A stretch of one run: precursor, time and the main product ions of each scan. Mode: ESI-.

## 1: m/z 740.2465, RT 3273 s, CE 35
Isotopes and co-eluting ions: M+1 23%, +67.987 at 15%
254.1785 12
272.0900 26
308.2214 16
565.4859 7
566.3011 100
624.3275 16
642.2039 8
644.2520 4
680.3005 4
682.5016 7
694.2972 13
698.4745 13
706.2833 74
723.6258 12
724.3534 60

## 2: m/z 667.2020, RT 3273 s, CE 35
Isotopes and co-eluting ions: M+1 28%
219.0432 12
279.9938 5
292.1151 5
293.1846 6
296.1305 8
307.1723 13
308.1611 10
309.2883 4
310.0405 4
311.0839 65
312.1050 35
322.2198 12
323.1229 24
324.1453 16
325.2871 19
326.2951 8
327.1868 8
328.2632 5
337.1515 61
338.1628 40
341.1886 11
342.2460 11
355.2307 27
356.3050 17
485.2423 4
517.2025 12
518.3829 13
624.2275 6
636.1046 5
637.3015 36
638.3148 100
639.3852 4
640.4146 5
646.9767 4
649.3490 42
650.2830 52

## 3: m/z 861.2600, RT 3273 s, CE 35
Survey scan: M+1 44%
283.0713 4
315.1510 4
327.2160 9
339.1608 4
359.1818 22
360.0928 4
373.2589 4
401.1469 8
443.1927 38
444.1873 7
457.1463 3
503.2208 100
504.3011 21
517.2094 5
829.2104 10
843.3018 4

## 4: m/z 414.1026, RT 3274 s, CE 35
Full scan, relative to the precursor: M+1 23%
164.0010 100
209.0881 11
285.2248 5
370.0713 28
395.1795 7
396.2295 6

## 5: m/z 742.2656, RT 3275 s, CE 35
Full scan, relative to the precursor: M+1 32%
254.1173 7
272.1818 16
308.1197 15
566.2363 100
624.2724 8
642.2598 9
662.3527 5
680.3909 6
682.3295 15
694.2888 16
698.4516 17
706.3709 45
723.4741 6
724.3031 54

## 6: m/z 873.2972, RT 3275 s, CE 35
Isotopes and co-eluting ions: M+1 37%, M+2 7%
254.1503 5
272.0932 14
293.2802 21
306.0822 32
307.1579 4
308.1732 7
327.1093 4
355.2658 6
563.5215 3
564.2252 10
565.1648 3
566.2576 27
567.3090 7
600.1807 100
601.2720 30
615.2753 3
726.3887 6
744.3087 63
745.2899 24
829.3145 4
837.1708 3
843.3291 6
844.3095 4
855.2763 45
856.4346 20

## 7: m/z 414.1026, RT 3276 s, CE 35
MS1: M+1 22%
163.9097 100
209.1969 5
285.1338 4
351.2158 4
369.0027 4
370.1690 31
395.2910 6

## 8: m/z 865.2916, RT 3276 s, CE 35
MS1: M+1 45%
311.1581 78
341.1790 6
343.2516 8
357.2724 38
411.1983 32
445.0847 3
503.1599 5
504.3403 5
505.2634 85
506.2414 4
507.3688 25
517.2335 30
521.2609 6
535.2088 45
539.3279 5
553.1722 100
697.3007 5
703.3926 5
817.3035 5
820.7881 5
834.1693 3
846.3643 13
847.4538 9

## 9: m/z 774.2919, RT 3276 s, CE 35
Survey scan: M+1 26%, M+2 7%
308.0172 5
457.4583 3
566.3643 17
575.3422 7
576.1613 7
640.3037 3
694.3949 4
706.3387 5
723.9734 3
729.5327 4
742.2252 100
756.1705 7

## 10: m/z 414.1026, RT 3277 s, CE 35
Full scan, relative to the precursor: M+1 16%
164.0049 100
208.0416 4
370.0654 23

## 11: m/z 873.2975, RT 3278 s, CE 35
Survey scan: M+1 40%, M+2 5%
254.1580 9
272.1741 18
293.1917 30
294.1989 7
306.0682 37
308.1026 13
327.2008 9
355.3416 5
471.1764 4
564.1060 10
565.2689 6
566.3533 26
567.3565 5
582.3427 6
600.1944 100
601.2691 27
726.3090 3
744.2527 73
745.3083 25
829.3718 5
837.2947 5
842.8978 4
844.3315 5
855.2645 47
856.2802 29

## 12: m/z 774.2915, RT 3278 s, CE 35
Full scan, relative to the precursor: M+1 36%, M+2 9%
308.1394 5
457.0147 3
566.3330 12
575.1522 3
576.3624 5
654.2797 4
706.2318 4
723.9172 7
729.6190 5
742.1333 100
756.3480 5

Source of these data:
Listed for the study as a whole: Petroselinum crispum, blank sample
Acquired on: LTQ-FT (Thermo Fisher Scientific)
Run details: cultivar: Paramount; tissue: root; treatment: cultivation shelf grown, 34S labeled
Title: LC-MS analysis of parsley
Accession: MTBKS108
